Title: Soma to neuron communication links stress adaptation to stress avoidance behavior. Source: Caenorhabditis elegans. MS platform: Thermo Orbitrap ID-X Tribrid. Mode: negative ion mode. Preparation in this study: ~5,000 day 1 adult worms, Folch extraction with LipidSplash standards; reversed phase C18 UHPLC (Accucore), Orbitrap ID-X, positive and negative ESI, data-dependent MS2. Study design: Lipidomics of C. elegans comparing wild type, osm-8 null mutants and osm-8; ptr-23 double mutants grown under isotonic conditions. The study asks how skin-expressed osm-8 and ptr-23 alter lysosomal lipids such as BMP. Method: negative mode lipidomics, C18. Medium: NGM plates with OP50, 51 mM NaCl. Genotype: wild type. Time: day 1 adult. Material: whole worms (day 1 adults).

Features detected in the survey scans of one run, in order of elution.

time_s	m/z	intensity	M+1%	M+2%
703	330.1638	5.1e4	-	-
705	660.5416	5.5e5	42	-
705	643.5515	5.3e5	42	-
705	688.4912	4.2e5	-	-
705	640.5517	1.8e5	39	-
705	633.5226	1.6e5	46	-
705	739.5696	1.1e5	-	-
705	260.1218	1.1e5	-	-
705	787.5876	1.0e5	-	-
705	274.1012	6.8e4	-	-
705	371.1344	6.1e4	-	-
705	936.5934	5.7e4	-	-
705	332.1430	5.7e4	-	-
706	674.5200	2.3e5	-	-
706	413.2540	7.9e4	-	-
706	545.2599	5.8e4	-	-
706	334.1587	5.4e4	-	-
706	261.1705	5.2e4	-	-
708	657.5307	4.5e5	43	12
708	671.5756	2.3e5	-	-
708	671.5841	2.3e5	-	-
708	654.5312	1.7e5	-	-
708	647.5019	1.3e5	-	-
708	614.5362	1.2e5	-	-
708	733.5617	9.5e4	-	-
708	1410.1730	9.1e4	-	-
708	301.0927	6.5e4	-	-
708	455.2283	6.3e4	-	-
708	1480.1261	5.3e4	-	-
709	713.5117	2.1e5	-	-
709	1424.1526	1.3e5	-	-
711	810.6126	4.9e5	-	-
711	730.5387	2.8e5	49	-
711	797.6034	1.3e5	-	-
711	948.5928	6.7e4	-	-
712	529.4470	5.8e5	35	-
712	774.5642	5.7e4	-	-
714	633.4733	5.8e4	-	-
714	289.9925	5.6e4	-	-
715	709.5045	1.6e5	59	-
717	587.4890	1.6e5	-	-
719	761.5328	2.0e5	65	-
719	950.6087	1.1e5	59	-
720	424.3792	1.6e5	-	-
720	796.5097	7.9e4	-	-
722	808.5488	3.6e5	49	17
722	755.5423	8.5e4	-	-
722	744.5489	6.3e4	-	-
725	778.5385	2.1e5	42	-
725	734.5120	7.0e4	-	-
725	962.6084	5.7e4	-	-
726	756.5538	2.0e5	-	-
726	796.5487	8.6e4	51	-
726	603.4479	6.5e4	-	-
726	325.3110	5.2e4	-	-
728	698.5077	3.0e5	26	-
728	1482.0533	1.6e5	99	-
728	822.5261	1.6e5	68	-
728	585.4848	1.5e5	-	-
728	522.4884	1.4e5	-	-
728	740.5585	1.0e5	-	-
728	1444.0391	9.6e4	63	-
729	1474.0856	1.1e5	82	-
729	838.5953	7.4e4	-	-
729	409.2957	5.9e4	-	-
731	764.5226	3.9e5	49	-
731	470.4212	8.1e4	-	-
731	435.2595	6.1e4	-	-
732	780.5539	2.3e5	60	-
732	614.5363	8.9e4	-	-
732	789.6111	6.9e4	-	-
732	367.2486	5.8e4	-	-
734	854.5904	3.0e5	-	-
734	772.5491	9.1e4	-	-
734	394.3686	8.8e4	-	-
734	818.5684	7.6e4	72	-
734	784.5106	5.8e4	-	-
735	700.3731	1.0e5	-	-
735	820.5492	7.8e4	-	-
738	792.5539	2.7e5	54	-
738	892.6059	2.0e5	57	-
738	612.5203	9.4e4	-	-
740	778.5384	2.0e5	39	-
740	748.5280	1.5e5	51	-
740	796.5110	6.7e4	-	-
741	1486.0854	2.0e5	95	45
741	830.5391	1.5e5	47	-
741	830.6325	8.7e4	-	-
741	340.2934	5.2e4	-	-
743	784.5487	5.1e5	43	15
743	816.5751	2.3e5	52	-
743	758.5332	2.3e5	50	-
744	788.5436	2.8e5	41	-
746	912.5934	2.2e5	67	-
746	657.5309	1.7e5	41	-
746	787.5485	1.4e5	-	-
746	850.5584	8.6e4	63	-
746	815.6204	6.9e4	-	-
746	671.5781	6.1e4	-	-
746	820.5970	5.2e4	-	-
747	443.4102	3.2e5	23	-
747	676.4916	1.5e5	-	-
749	894.6216	3.1e5	68	22
749	529.4469	1.6e5	-	-
749	683.4889	1.0e5	-	-
749	369.2279	5.9e4	-	-
750	760.5272	2.2e5	71	-
750	313.0783	1.7e5	-	-
750	767.6033	1.4e5	44	-
750	297.0470	6.9e4	-	-
750	810.5619	6.8e4	-	-
752	806.5693	3.7e5	54	-
752	700.4795	8.8e4	-	-
752	709.5043	6.2e4	-	-
752	425.2905	6.1e4	-	-
754	842.5901	4.1e5	-	-
754	826.5590	1.7e5	68	-
754	644.5465	8.0e4	-	-
754	401.2541	7.9e4	-	-
754	347.2071	7.1e4	-	-
754	701.5135	6.6e4	-	-
754	272.1219	5.9e4	-	-
755	808.5491	4.3e5	45	-
755	443.2471	3.6e5	24	-
755	756.5543	3.5e5	-	-
755	792.5750	1.5e5	49	-
755	559.3121	6.4e4	-	-
755	515.3222	6.0e4	-	-
755	844.5973	6.0e4	-	-
757	718.5387	8.7e4	-	-
757	549.2916	7.5e4	-	-
757	863.5645	7.4e4	75	-
757	455.2648	6.0e4	-	-
757	397.2591	5.7e4	-	-
757	521.2602	5.3e4	-	-
757	420.2317	5.3e4	-	-
758	820.6155	4.0e5	50	-
758	846.5252	3.4e5	48	-
758	709.5507	2.2e5	47	-
758	917.6020	1.8e5	-	-
758	757.6184	7.9e4	-	-
758	371.2435	7.1e4	-	-
758	903.6767	5.9e4	-	-
760	798.5642	2.5e5	42	-
760	864.6109	2.3e5	55	-
760	533.2965	1.1e5	-	-
760	789.6120	6.4e4	-	-
760	529.2652	6.2e4	-	-
760	467.3738	5.8e4	-	-
760	257.0665	5.7e4	-	-
760	469.3532	5.7e4	-	-
760	331.2125	5.6e4	-	-
760	499.2908	5.5e4	-	-
763	401.2177	1.9e5	-	-
763	720.3546	1.0e5	-	-
763	776.5436	7.8e4	-	-
763	441.3217	6.4e4	-	-
764	685.5618	2.3e5	43	-
764	962.6092	1.1e5	58	-
764	822.5264	6.2e4	-	-
766	786.5646	1.8e5	45	-
766	750.5437	6.3e4	-	-
767	848.5408	9.7e4	-	-
767	339.1809	7.3e4	-	-
769	894.6217	4.2e5	58	20
769	821.6379	7.4e4	-	-
769	274.1012	5.5e4	-	-
769	257.2121	5.1e4	-	-
770	647.4891	1.3e5	40	-
770	728.5576	8.8e4	-	-
770	906.6219	6.2e4	-	-
770	411.2384	5.1e4	-	-
772	685.5045	4.8e5	44	11
772	473.3997	6.5e4	-	-
772	339.2537	5.8e4	-	-
772	485.3116	5.2e4	-	-
773	788.5436	5.7e5	43	-
773	722.5124	2.4e5	-	-
773	1458.0543	1.9e5	78	34
773	491.2495	1.4e5	-	-
773	431.2646	7.4e4	-	-
773	531.3171	6.8e4	-	-
773	535.3121	6.5e4	-	-
773	434.2109	6.3e4	-	-
775	663.5334	3.1e5	43	30
775	1357.0873	3.1e5	79	44
775	810.5260	2.7e5	46	-
775	627.5561	1.8e5	35	-
775	405.1763	1.4e5	-	-
775	749.5929	1.4e5	54	-
775	403.2333	1.3e5	-	-
775	705.3160	1.0e5	-	-
775	475.2181	9.2e4	-	-
775	703.5731	6.5e4	-	-
775	360.1741	5.8e4	-	-
775	391.2333	5.7e4	-	-
776	387.2020	2.2e5	-	-
776	769.5802	2.1e5	51	-
776	773.6142	1.7e5	56	-
776	741.5492	1.5e5	-	-
